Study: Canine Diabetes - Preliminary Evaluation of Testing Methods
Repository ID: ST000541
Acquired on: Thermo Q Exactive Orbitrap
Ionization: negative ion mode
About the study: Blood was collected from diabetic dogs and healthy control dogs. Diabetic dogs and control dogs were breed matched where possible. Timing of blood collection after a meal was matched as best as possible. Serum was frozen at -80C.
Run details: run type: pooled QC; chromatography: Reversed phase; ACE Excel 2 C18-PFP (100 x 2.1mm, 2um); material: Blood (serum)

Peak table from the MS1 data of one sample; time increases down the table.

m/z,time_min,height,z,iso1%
117.0192,3.51,3.7e4,-,-
89.0750,3.52,1.3e5,-,-
88.9014,3.52,6.9e4,-,-
117.9863,3.53,2.3e5,1,13
89.0769,3.55,4.9e4,-,-
201.9686,3.56,1.7e5,-,-
100.9879,3.57,1.5e5,-,-
244.9283,3.61,3.3e4,-,-
100.9879,3.62,1.5e5,-,-
100.9879,3.64,1.6e5,-,-
88.9014,3.64,3.7e4,-,-
92.0066,3.66,1.7e5,-,-
88.8991,3.66,1.0e5,-,-
89.0748,3.67,1.1e5,-,-
89.0765,3.68,8.7e4,-,-
208.9169,3.68,7.1e4,-,-
88.9010,3.69,7.9e4,-,-
88.9653,3.69,2.4e5,-,-
89.0756,3.70,9.0e4,-,-
92.0067,3.72,1.7e5,-,-
89.0751,3.74,1.6e5,-,-
146.9466,3.74,1.5e5,-,-
88.8990,3.75,1.4e5,-,-
88.9012,3.75,8.2e4,-,-
88.9654,3.77,2.2e5,-,-
255.8221,3.78,4.0e4,-,-
254.0281,3.80,3.7e4,-,-
88.9005,3.80,6.3e4,-,-
210.0382,3.81,6.7e4,-,-
257.8192,3.82,3.6e4,-,-
172.9702,3.82,6.2e4,-,-
88.9005,3.86,9.0e4,-,-
89.0768,3.86,4.7e4,-,-
92.0066,3.87,1.7e5,-,-
89.0752,3.89,1.1e5,-,-
157.9787,3.93,3.9e4,-,-
263.9391,3.94,4.0e4,-,-
89.0759,3.96,1.3e5,-,-
89.0103,3.97,2.3e5,-,-
252.9068,3.97,3.8e4,-,-
